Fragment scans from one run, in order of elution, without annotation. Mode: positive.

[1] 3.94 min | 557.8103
86.0948 -> 7, 127.0850 -> 6, 132.1003 -> 6, 136.0740 -> 9, 155.0805 -> 22, 159.0745 -> 4,
169.1339 -> 9, 197.1222 -> 4, 201.1209 -> 6, 215.1373 -> 100, 216.1424 -> 13, 221.0912 -> 4,
241.0764 -> 5, 243.1311 -> 4, 244.1307 -> 6, 249.1586 -> 10, 258.1066 -> 15, 259.1061 -> 5,
272.1587 -> 42, 273.1630 -> 7, 277.1550 -> 7, 284.1259 -> 6, 285.1262 -> 4, 292.1284 -> 6,
310.2120 -> 13, 367.2271 -> 6, 385.2464 -> 12, 386.2431 -> 4, 405.2093 -> 16, 415.2151 -> 10,
421.1654 -> 7, 425.2426 -> 4, 437.2122 -> 4, 473.2805 -> 4, 534.2557 -> 9, 535.2589 -> 5

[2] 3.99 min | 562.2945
84.0762 -> 7, 120.0763 -> 10, 136.0755 -> 6, 147.0760 -> 8, 159.0884 -> 5, 166.0882 -> 6,
169.1302 -> 5, 183.1464 -> 8, 197.1277 -> 10, 203.0962 -> 6, 209.0871 -> 6, 217.1273 -> 8,
223.0688 -> 6, 226.1562 -> 19, 227.1066 -> 6, 229.0984 -> 12, 229.1536 -> 10, 230.1151 -> 6,
244.1235 -> 12, 245.1256 -> 9, 252.1349 -> 6, 263.1357 -> 100, 264.1378 -> 28, 274.1496 -> 6,
316.1597 -> 9, 341.1751 -> 7, 342.1789 -> 10, 355.1980 -> 10, 374.2241 -> 7, 387.1982 -> 7,
405.2023 -> 10, 489.2357 -> 10, 518.2800 -> 6, 536.2743 -> 9, 537.2855 -> 13, 562.2926 -> 10

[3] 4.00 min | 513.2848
126.0509 -> 4, 171.1460 -> 28, 172.1502 -> 4, 173.1270 -> 5, 183.1101 -> 3, 199.1439 -> 10,
200.1479 -> 5, 215.1367 -> 3, 217.1273 -> 5, 227.1008 -> 5, 245.1118 -> 100, 246.1143 -> 9,
306.1358 -> 4, 342.1775 -> 9, 343.1726 -> 3, 427.2704 -> 4, 455.2632 -> 17, 456.2654 -> 5,
472.2912 -> 4, 473.2924 -> 4, 486.2705 -> 5

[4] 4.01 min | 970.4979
204.0810 -> 7, 213.1180 -> 10, 244.1291 -> 9, 245.1104 -> 6, 256.1412 -> 7, 263.1331 -> 8,
284.1364 -> 10, 301.1529 -> 8, 327.1981 -> 13, 398.1712 -> 12, 399.1613 -> 22, 513.2059 -> 16,
582.3556 -> 10, 583.3457 -> 12, 593.3101 -> 8, 610.3165 -> 14, 611.3371 -> 9, 626.2937 -> 8,
644.3000 -> 77, 645.3018 -> 37, 646.2958 -> 18, 647.3140 -> 6, 725.3624 -> 30, 726.3840 -> 7,
739.3711 -> 7, 740.3396 -> 7, 758.3503 -> 22, 759.3477 -> 19, 760.3615 -> 7, 846.9247 -> 7,
853.4211 -> 18, 854.4352 -> 9, 871.4325 -> 7, 952.4770 -> 6, 953.4657 -> 12, 970.4905 -> 100

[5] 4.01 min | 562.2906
120.0792 -> 24, 129.1054 -> 9, 136.0730 -> 20, 181.0980 -> 6, 183.1464 -> 9, 187.1141 -> 6,
188.0727 -> 6, 196.0664 -> 8, 201.1228 -> 10, 209.0891 -> 14, 211.1504 -> 6, 213.1275 -> 8,
216.1012 -> 6, 217.1316 -> 16, 226.1471 -> 8, 229.1572 -> 7, 230.1139 -> 11, 233.1083 -> 7,
235.1409 -> 6, 243.1423 -> 6, 244.1280 -> 12, 245.1051 -> 6, 263.1355 -> 100, 264.1373 -> 19,
265.1394 -> 8, 269.1572 -> 7, 306.1576 -> 7, 341.1831 -> 9, 342.1906 -> 6, 351.0613 -> 7,
395.2128 -> 10, 431.2349 -> 7, 431.5290 -> 8, 462.2951 -> 7, 536.2866 -> 19, 540.2059 -> 7

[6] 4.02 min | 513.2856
120.0790 -> 4, 171.1485 -> 19, 195.1103 -> 5, 199.1418 -> 12, 217.1319 -> 5, 227.0983 -> 5,
245.1120 -> 100, 246.1149 -> 11, 342.1785 -> 12, 343.1773 -> 3, 358.2123 -> 4, 427.2722 -> 5,
453.2178 -> 3, 455.2628 -> 14, 456.2593 -> 3, 472.2911 -> 7, 486.2675 -> 3

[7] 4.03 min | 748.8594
196.0583 -> 8, 213.1219 -> 13, 259.0709 -> 8, 263.1370 -> 100, 264.1433 -> 14, 277.0846 -> 24,
278.0863 -> 4, 374.1665 -> 3, 392.1832 -> 7, 521.2020 -> 3, 588.3085 -> 4, 748.8650 -> 4

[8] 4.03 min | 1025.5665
85.0242 -> 4, 159.1122 -> 4, 173.1197 -> 3, 199.1391 -> 3, 201.1214 -> 4, 215.1135 -> 5,
217.1247 -> 4, 245.1081 -> 4, 262.1063 -> 3, 338.1179 -> 3, 358.1901 -> 4, 373.1628 -> 11,
374.1781 -> 5, 455.2625 -> 5, 456.2722 -> 3, 472.1260 -> 3, 541.1810 -> 3, 583.3037 -> 9,
584.3333 -> 5, 653.3983 -> 5, 654.3677 -> 3, 682.3831 -> 3, 730.3718 -> 3, 781.4612 -> 49,
782.4711 -> 14, 783.4776 -> 4, 827.4321 -> 73, 828.4378 -> 35, 829.4403 -> 12, 830.4640 -> 4,
943.0158 -> 3, 972.0155 -> 3, 1021.5075 -> 4, 1022.4719 -> 4, 1023.4189 -> 4, 1025.5699 -> 100

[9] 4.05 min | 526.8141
86.0953 -> 5, 171.1123 -> 4, 171.1491 -> 5, 183.1461 -> 5, 187.1089 -> 16, 215.0989 -> 5,
229.1526 -> 100, 230.1553 -> 12, 425.2019 -> 4, 441.7598 -> 6

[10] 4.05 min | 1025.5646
227.0999 -> 4, 245.1106 -> 4, 296.1957 -> 3, 297.1939 -> 3, 342.1771 -> 6, 355.1653 -> 5,
356.1483 -> 4, 373.1695 -> 12, 455.2634 -> 4, 472.3000 -> 2, 486.2692 -> 3, 487.2715 -> 3,
583.3222 -> 15, 584.3187 -> 5, 653.3922 -> 8, 654.4144 -> 5, 731.4064 -> 4, 764.4458 -> 2,
781.4620 -> 40, 782.4608 -> 21, 783.4771 -> 4, 827.4326 -> 78, 828.4362 -> 38, 829.4348 -> 10,
923.0995 -> 3, 1018.2643 -> 3, 1023.5196 -> 3, 1025.5754 -> 100

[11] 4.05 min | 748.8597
166.0849 -> 5, 196.0592 -> 14, 213.1194 -> 14, 217.1313 -> 3, 245.1269 -> 3, 259.0738 -> 4,
263.1376 -> 100, 264.1411 -> 10, 277.0833 -> 30, 279.0858 -> 4, 374.1705 -> 5, 392.1806 -> 8,
503.1887 -> 4

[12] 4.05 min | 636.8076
159.0751 -> 5, 167.0790 -> 4, 184.1057 -> 3, 185.0903 -> 4, 212.1012 -> 15, 229.1532 -> 100,
230.1561 -> 11, 244.1284 -> 3, 263.1351 -> 4, 309.1460 -> 4, 314.1476 -> 3, 343.1978 -> 4,
440.2495 -> 31, 441.2508 -> 10, 500.2108 -> 6, 516.2079 -> 3, 534.2209 -> 7

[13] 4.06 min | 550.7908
116.0704 -> 6, 120.0773 -> 4, 130.0849 -> 3, 132.1009 -> 6, 133.0625 -> 4, 136.0731 -> 17,
147.0773 -> 4, 155.0760 -> 4, 183.1456 -> 11, 187.1186 -> 3, 213.0883 -> 6, 217.1311 -> 11,
229.1587 -> 3, 230.1132 -> 100, 231.1177 -> 3, 232.1224 -> 4, 233.1223 -> 4, 235.1421 -> 14,
237.1439 -> 4, 252.1332 -> 4, 263.1354 -> 10, 337.2132 -> 9, 342.1797 -> 4, 360.1931 -> 4,
361.1938 -> 3, 365.2150 -> 12, 366.2241 -> 7, 408.1849 -> 4, 456.2523 -> 3

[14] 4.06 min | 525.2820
171.1119 -> 3, 187.1065 -> 15, 229.1530 -> 100, 230.1566 -> 12, 376.2183 -> 3, 441.7622 -> 7

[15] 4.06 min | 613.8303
129.1031 -> 8, 136.0724 -> 5, 173.1266 -> 34, 201.1224 -> 100, 202.1261 -> 5, 217.1304 -> 21,
218.1342 -> 5, 229.1529 -> 6, 235.1104 -> 5, 235.1412 -> 6, 243.1353 -> 6, 244.1248 -> 9,
245.1315 -> 16, 246.1330 -> 6, 255.1663 -> 11, 263.1361 -> 11, 264.1428 -> 7, 282.1744 -> 7,
300.1891 -> 50, 301.1945 -> 9, 305.1151 -> 4, 319.1590 -> 7, 337.2202 -> 7, 365.2053 -> 5,
366.2041 -> 5, 382.7112 -> 4, 383.6930 -> 5, 425.2114 -> 6, 428.2120 -> 13, 435.2573 -> 9,
463.2507 -> 6, 520.2873 -> 46, 521.2931 -> 12, 576.8369 -> 4, 609.3360 -> 5, 610.3343 -> 9

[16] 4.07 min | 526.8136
86.0958 -> 5, 169.1299 -> 3, 171.1116 -> 6, 183.1476 -> 3, 187.1066 -> 8, 229.1535 -> 100,
230.1572 -> 16, 376.2154 -> 3, 441.7636 -> 6, 523.3354 -> 4, 526.8099 -> 5

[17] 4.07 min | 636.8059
159.0729 -> 7, 166.0486 -> 3, 184.1045 -> 4, 185.0900 -> 4, 187.0699 -> 3, 212.1002 -> 13,
229.1516 -> 100, 230.1553 -> 13, 263.1327 -> 4, 284.1213 -> 6, 309.1424 -> 4, 343.1939 -> 7,
440.2450 -> 26, 441.2470 -> 8, 500.2136 -> 5, 516.2017 -> 3, 534.2123 -> 10, 553.3336 -> 4

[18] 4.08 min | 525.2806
86.0943 -> 3, 171.1123 -> 4, 187.1058 -> 8, 229.1527 -> 100, 230.1557 -> 10, 376.2136 -> 3,
441.7607 -> 4

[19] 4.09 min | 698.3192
110.0673 -> 5, 153.0701 -> 4, 171.0767 -> 4, 183.1575 -> 5, 197.1285 -> 6, 202.1054 -> 4,
211.1403 -> 5, 212.1000 -> 12, 213.1482 -> 4, 217.0803 -> 15, 217.1146 -> 5, 228.1366 -> 4,
229.1530 -> 100, 230.1045 -> 4, 230.1529 -> 13, 244.1234 -> 9, 245.1346 -> 6, 260.1148 -> 4,
263.1361 -> 6, 270.1066 -> 6, 288.1140 -> 15, 309.1443 -> 5, 312.1081 -> 6, 314.1787 -> 4,
315.0827 -> 6, 377.2115 -> 4, 383.2302 -> 5, 397.1944 -> 4, 414.2391 -> 4, 440.2420 -> 32,
441.2459 -> 14, 462.2139 -> 5, 536.2964 -> 4, 553.3288 -> 5, 554.3278 -> 6, 647.2932 -> 4

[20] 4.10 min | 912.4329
212.1044 -> 9, 229.1507 -> 100, 230.1572 -> 8, 263.1308 -> 3, 269.1142 -> 4, 270.1227 -> 5,
287.1302 -> 8, 288.1300 -> 3, 288.1533 -> 3, 343.1956 -> 10, 346.2008 -> 3, 360.1934 -> 3,
394.2386 -> 5, 422.2017 -> 5, 423.1884 -> 4, 440.2451 -> 92, 441.2478 -> 18, 442.2679 -> 5,
450.1883 -> 9, 451.2051 -> 4, 551.2493 -> 10, 553.3306 -> 7, 630.2314 -> 3, 648.3036 -> 3,
666.2767 -> 7, 667.2656 -> 3, 668.3492 -> 9, 719.2885 -> 10, 737.3006 -> 41, 738.3122 -> 22,
739.2667 -> 3, 739.3024 -> 6, 755.3923 -> 13, 756.3994 -> 3, 903.4242 -> 3, 912.4310 -> 7

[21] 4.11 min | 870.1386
136.0736 -> 41, 181.0936 -> 14, 187.1040 -> 8, 217.1163 -> 71, 218.1206 -> 10, 229.1512 -> 10,
244.1252 -> 26, 263.1425 -> 7, 264.1312 -> 9, 275.1013 -> 15, 292.1278 -> 100, 293.1254 -> 22,
318.1608 -> 15, 323.1670 -> 7, 349.1476 -> 22, 356.1479 -> 7, 428.2142 -> 9, 440.2497 -> 7,
526.8184 -> 7, 527.3129 -> 6, 528.3043 -> 17, 586.3035 -> 8, 637.2810 -> 8, 638.2902 -> 5,
640.3667 -> 6, 658.3547 -> 10, 736.3389 -> 12, 737.3563 -> 10, 772.4083 -> 54, 772.9101 -> 37,
773.4177 -> 15, 866.4159 -> 6, 867.4254 -> 13, 868.4426 -> 10, 868.5026 -> 6, 870.1331 -> 94

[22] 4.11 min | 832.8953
212.1003 -> 10, 229.1524 -> 93, 230.1546 -> 10, 292.1330 -> 3, 343.1938 -> 6, 405.2151 -> 3,
440.2483 -> 100, 441.2509 -> 19, 442.2558 -> 5, 508.2009 -> 4, 553.3324 -> 4, 579.2419 -> 17,
580.2424 -> 3, 755.3962 -> 6

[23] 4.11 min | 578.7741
86.0933 -> 6, 129.0963 -> 4, 136.0705 -> 5, 155.0787 -> 4, 159.0858 -> 4, 169.1296 -> 4,
185.0905 -> 4, 185.1623 -> 58, 186.1658 -> 18, 195.0405 -> 4, 213.1574 -> 34, 221.1339 -> 5,
229.0901 -> 5, 229.1519 -> 100, 230.0763 -> 5, 230.1598 -> 8, 231.1642 -> 4, 233.1246 -> 4,
242.1451 -> 3, 247.1005 -> 6, 270.1827 -> 7, 279.1317 -> 95, 280.1369 -> 12, 281.1424 -> 4,
340.1284 -> 4, 353.2074 -> 4, 357.1462 -> 6, 358.1368 -> 10, 385.2401 -> 4, 442.1809 -> 6,
504.2213 -> 8, 505.2002 -> 3, 506.2254 -> 5, 539.2574 -> 5, 574.2825 -> 3, 576.8461 -> 4

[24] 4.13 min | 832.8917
183.1468 -> 4, 212.1011 -> 11, 229.1526 -> 100, 230.1541 -> 16, 231.1673 -> 4, 292.1278 -> 3,
343.1954 -> 5, 358.1941 -> 24, 359.1949 -> 5, 423.2174 -> 4, 440.2468 -> 96, 441.2493 -> 21,
442.2491 -> 5, 521.2554 -> 5, 534.2457 -> 4, 553.3242 -> 3, 562.2195 -> 4, 579.2373 -> 15,
580.2405 -> 4, 640.3648 -> 3, 755.3872 -> 6, 756.3872 -> 4, 831.3875 -> 11

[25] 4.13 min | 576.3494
86.0932 -> 4, 183.1486 -> 4, 185.1630 -> 62, 186.1667 -> 4, 187.1049 -> 4, 213.1565 -> 34,
214.1620 -> 4, 229.1518 -> 100, 230.1579 -> 9, 270.1775 -> 9, 279.1321 -> 18, 576.3502 -> 5

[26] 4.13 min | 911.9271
184.1078 -> 4, 203.1011 -> 3, 212.1032 -> 12, 213.1280 -> 4, 217.1201 -> 6, 229.1526 -> 100,
230.1540 -> 9, 269.1239 -> 3, 270.1322 -> 3, 287.1331 -> 4, 288.1190 -> 3, 343.1877 -> 9,
423.1809 -> 4, 440.2485 -> 95, 441.2507 -> 30, 450.1954 -> 11, 452.1948 -> 4, 551.2451 -> 7,
552.2309 -> 4, 553.3347 -> 4, 588.3452 -> 3, 666.2804 -> 8, 667.2687 -> 6, 668.3621 -> 4,
702.2935 -> 4, 719.2912 -> 10, 720.3048 -> 6, 737.3088 -> 38, 738.3066 -> 16, 739.3043 -> 8,
755.3884 -> 15, 884.4645 -> 3

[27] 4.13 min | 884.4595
86.0975 -> 6, 95.0836 -> 5, 129.0536 -> 5, 147.0755 -> 7, 174.0171 -> 7, 175.1125 -> 5,
201.1199 -> 13, 217.1184 -> 6, 217.1754 -> 5, 229.1562 -> 14, 232.0511 -> 5, 244.1266 -> 100,
245.1233 -> 18, 245.1816 -> 5, 255.1683 -> 7, 300.1873 -> 77, 323.1645 -> 8, 337.6513 -> 5,
357.2131 -> 11, 364.1831 -> 5, 408.1863 -> 7, 418.2309 -> 6, 435.2594 -> 8, 440.2493 -> 15,
441.2496 -> 6, 463.2519 -> 64, 464.2609 -> 24, 560.3231 -> 7, 707.3715 -> 6, 708.4153 -> 5,
734.3647 -> 5, 875.4434 -> 5, 881.8537 -> 5, 882.0586 -> 6, 882.5836 -> 5, 884.4683 -> 32

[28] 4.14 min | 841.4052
147.0787 -> 12, 176.1145 -> 4, 182.0615 -> 4, 212.1029 -> 12, 227.0981 -> 5, 229.1529 -> 100,
230.1589 -> 13, 231.1642 -> 6, 244.1251 -> 16, 264.1360 -> 4, 323.1671 -> 5, 341.1797 -> 8,
343.1894 -> 9, 361.1709 -> 4, 375.1650 -> 7, 393.1769 -> 6, 412.2043 -> 4, 440.2499 -> 92,
441.2511 -> 34, 442.2654 -> 6, 490.1861 -> 6, 508.2138 -> 5, 552.2398 -> 4, 553.3303 -> 6,
562.2182 -> 9, 579.2408 -> 25, 580.2501 -> 9, 616.2964 -> 4, 640.3707 -> 9, 641.3665 -> 5,
676.3556 -> 4, 740.4122 -> 5, 755.3845 -> 11, 824.3745 -> 7, 833.3803 -> 8, 834.4482 -> 4

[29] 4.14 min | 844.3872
86.0980 -> 4, 184.1079 -> 6, 187.1072 -> 6, 212.1027 -> 12, 216.0956 -> 6, 229.1528 -> 100,
230.1566 -> 13, 242.1471 -> 4, 261.1225 -> 4, 263.1388 -> 4, 292.1273 -> 4, 302.1399 -> 4,
309.1508 -> 4, 323.1679 -> 10, 326.1652 -> 4, 339.1980 -> 5, 343.1954 -> 4, 421.1591 -> 4,
440.2495 -> 78, 441.2423 -> 26, 462.2342 -> 8, 491.1743 -> 6, 501.2132 -> 4, 508.1964 -> 6,
534.2174 -> 4, 541.2880 -> 5, 562.2081 -> 5, 579.2436 -> 20, 580.2364 -> 11, 601.2263 -> 4,
606.2479 -> 5, 607.1487 -> 4, 641.3551 -> 5, 755.4308 -> 6, 832.8908 -> 5, 844.3873 -> 13

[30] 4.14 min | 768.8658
86.0962 -> 5, 157.0963 -> 14, 166.0820 -> 5, 171.1088 -> 5, 171.1440 -> 6, 199.1435 -> 20,
201.1253 -> 5, 211.1376 -> 6, 212.1030 -> 9, 229.1527 -> 100, 230.1607 -> 13, 245.1305 -> 7,
246.1406 -> 7, 263.1447 -> 7, 323.1699 -> 10, 332.1365 -> 6, 339.1964 -> 6, 343.1896 -> 8,
392.2534 -> 6, 423.2064 -> 7, 440.2478 -> 42, 441.2513 -> 15, 445.2219 -> 5, 451.1850 -> 19,
508.2351 -> 6, 527.2764 -> 22, 528.2870 -> 8, 602.3310 -> 10, 624.3372 -> 5, 654.4161 -> 7,
663.0069 -> 6, 669.8209 -> 10, 711.3674 -> 5, 734.3464 -> 12, 749.2726 -> 5, 760.8567 -> 6

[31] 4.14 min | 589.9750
84.0509 -> 7, 110.0696 -> 10, 136.0708 -> 8, 147.0757 -> 35, 159.0882 -> 26, 172.0745 -> 7,
173.1245 -> 61, 177.1065 -> 10, 185.1577 -> 9, 201.1233 -> 78, 202.1249 -> 12, 203.0703 -> 7,
203.1052 -> 8, 217.1300 -> 25, 226.1184 -> 9, 227.1054 -> 15, 229.1504 -> 11, 230.1032 -> 6,
233.1225 -> 8, 235.1420 -> 16, 244.1264 -> 100, 245.1228 -> 29, 255.1653 -> 11, 258.1400 -> 11,
261.1261 -> 17, 263.1368 -> 13, 264.1438 -> 10, 279.1277 -> 13, 286.1371 -> 22, 300.1928 -> 44,
301.1921 -> 6, 302.2099 -> 8, 303.1986 -> 9, 310.1770 -> 6, 388.1609 -> 6, 399.2261 -> 8

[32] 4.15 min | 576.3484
86.0960 -> 6, 183.1455 -> 3, 185.1620 -> 56, 186.1645 -> 9, 213.1577 -> 31, 229.1519 -> 100,
230.1566 -> 13, 270.1786 -> 6, 279.1298 -> 7, 410.2434 -> 3, 441.7615 -> 4, 470.2698 -> 4,
470.7680 -> 4, 576.3441 -> 5

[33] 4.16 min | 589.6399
110.0701 -> 6, 112.1131 -> 7, 120.0799 -> 9, 129.1008 -> 6, 136.0744 -> 14, 147.0704 -> 8,
173.1264 -> 71, 197.1260 -> 6, 200.1303 -> 6, 201.1208 -> 64, 212.1470 -> 6, 217.1319 -> 26,
227.1045 -> 19, 229.1588 -> 7, 233.1263 -> 6, 235.1440 -> 10, 241.1138 -> 6, 244.1284 -> 100,
245.1260 -> 36, 246.1287 -> 12, 263.1396 -> 8, 266.1397 -> 6, 279.1292 -> 6, 286.1362 -> 11,
287.1440 -> 10, 300.1883 -> 34, 301.1885 -> 12, 302.2036 -> 8, 343.1563 -> 6, 350.1646 -> 7,
449.2233 -> 6, 456.2421 -> 13, 464.2458 -> 6, 517.2691 -> 6, 547.2761 -> 7, 570.2539 -> 6

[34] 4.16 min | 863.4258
120.0755 -> 7, 141.0978 -> 9, 169.0960 -> 14, 181.0899 -> 9, 187.1041 -> 9, 202.1269 -> 7,
211.0945 -> 7, 212.1417 -> 7, 217.1272 -> 9, 219.1490 -> 7, 227.1020 -> 19, 229.1501 -> 12,
230.1084 -> 37, 231.1137 -> 7, 244.1269 -> 16, 245.1271 -> 13, 300.1876 -> 7, 317.1633 -> 8,
322.1687 -> 8, 326.1692 -> 31, 327.1671 -> 8, 342.1766 -> 7, 430.2132 -> 10, 473.2341 -> 17,
542.2493 -> 15, 542.3076 -> 7, 548.2681 -> 47, 549.2752 -> 21, 581.6271 -> 7, 641.3203 -> 19,
642.3202 -> 10, 720.3803 -> 7, 725.8318 -> 7, 789.3898 -> 6, 838.4764 -> 7, 863.4211 -> 100

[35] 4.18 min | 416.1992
86.0949 -> 5, 102.0547 -> 11, 120.0807 -> 16, 132.1036 -> 22, 136.0750 -> 100, 137.0766 -> 9,
197.1272 -> 7, 199.1107 -> 18, 227.1023 -> 18, 228.1052 -> 3, 230.0851 -> 3, 233.1306 -> 12,
234.1363 -> 3, 243.1349 -> 8, 261.1223 -> 22, 283.1443 -> 91, 284.1484 -> 29, 293.1266 -> 7,
311.1378 -> 40, 312.1438 -> 9, 340.1818 -> 4, 390.1670 -> 14

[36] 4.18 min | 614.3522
101.0716 -> 4, 127.0857 -> 9, 129.1031 -> 5, 136.0723 -> 7, 155.0811 -> 27, 169.1333 -> 7,
170.1255 -> 3, 183.0974 -> 3, 197.1251 -> 7, 199.1831 -> 10, 215.1355 -> 100, 216.1395 -> 19,
224.8886 -> 4, 227.1046 -> 6, 227.1711 -> 11, 229.1531 -> 8, 230.1489 -> 6, 243.1310 -> 4,
244.1314 -> 5, 263.1343 -> 12, 272.1577 -> 70, 273.1551 -> 6, 292.1286 -> 5, 294.1255 -> 6,
310.2070 -> 5, 328.2228 -> 3, 341.2179 -> 5, 366.2020 -> 3, 385.2418 -> 14, 390.2308 -> 3,
421.1692 -> 6, 507.2640 -> 4, 518.2942 -> 6, 534.2537 -> 12, 558.2829 -> 4, 581.3607 -> 9

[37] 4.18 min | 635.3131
110.0690 -> 4, 136.0705 -> 5, 169.0199 -> 3, 187.0931 -> 3, 199.1757 -> 5, 213.1156 -> 4,
229.1519 -> 12, 230.1559 -> 3, 233.1252 -> 8, 261.1194 -> 4, 263.1331 -> 6, 279.1294 -> 100,
280.1366 -> 12, 281.1349 -> 4, 330.1562 -> 3, 341.1807 -> 3, 359.1115 -> 4, 367.1671 -> 3,
440.2358 -> 4, 442.1983 -> 3, 455.2606 -> 3, 487.1917 -> 5, 506.2028 -> 4, 539.2558 -> 10,
573.2537 -> 5, 617.2515 -> 3, 618.2627 -> 3, 620.2764 -> 3

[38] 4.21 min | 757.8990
132.0997 -> 12, 159.1188 -> 10, 195.0787 -> 11, 197.1288 -> 18, 199.1426 -> 17, 215.1322 -> 14,
229.1536 -> 100, 230.1104 -> 20, 230.1570 -> 24, 231.1023 -> 11, 231.1621 -> 14, 240.0924 -> 24,
241.0921 -> 12, 258.1069 -> 56, 259.1065 -> 22, 338.1255 -> 12, 367.2329 -> 15, 409.1870 -> 12,
410.2047 -> 14, 437.1982 -> 30, 438.2003 -> 13, 454.2297 -> 13, 551.2875 -> 12, 567.3034 -> 12,
567.3322 -> 11, 568.3125 -> 15, 583.3196 -> 10, 624.3254 -> 10, 625.8749 -> 12, 705.8787 -> 10,
706.3685 -> 10, 734.3381 -> 18, 735.3351 -> 11, 753.9325 -> 38, 754.4288 -> 61, 754.9237 -> 17

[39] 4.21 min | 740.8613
166.0854 -> 4, 213.1239 -> 5, 217.1315 -> 9, 233.0952 -> 14, 245.1273 -> 14, 261.0902 -> 11,
263.1384 -> 100, 264.1435 -> 16, 392.1824 -> 8, 505.2133 -> 4, 588.3099 -> 4, 610.8196 -> 3,
611.3215 -> 3, 611.8237 -> 3, 714.3748 -> 3, 740.8661 -> 5

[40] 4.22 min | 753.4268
169.1315 -> 4, 197.1255 -> 4, 213.0863 -> 2, 229.1528 -> 29, 230.1110 -> 9, 230.1556 -> 4,
240.0949 -> 4, 241.0787 -> 2, 258.1057 -> 25, 259.1083 -> 3, 310.2085 -> 3, 338.1320 -> 3,
409.2054 -> 5, 436.2188 -> 2, 437.2020 -> 10, 438.2065 -> 3, 454.2297 -> 6, 455.2317 -> 2,
526.8203 -> 2, 530.2990 -> 3, 531.2939 -> 2, 550.2877 -> 6, 567.3106 -> 10, 568.3176 -> 3,
607.3097 -> 2, 624.3337 -> 4, 624.8773 -> 31, 625.3792 -> 24, 625.8796 -> 8, 626.3817 -> 2,
686.4014 -> 3, 744.4260 -> 18, 744.9252 -> 17, 745.4237 -> 8, 745.9244 -> 3, 753.4294 -> 100

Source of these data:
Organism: Mus musculus
Instrument: maXis
Preparation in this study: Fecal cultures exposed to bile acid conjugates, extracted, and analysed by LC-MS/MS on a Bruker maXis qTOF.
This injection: dose: 50 uM; treatment: Leu-conjugated bile acid; material: fecal culture; method: LC-MS maXis
Title: Fecul Cultures with Microbially Conjugated Bile Acids
MassIVE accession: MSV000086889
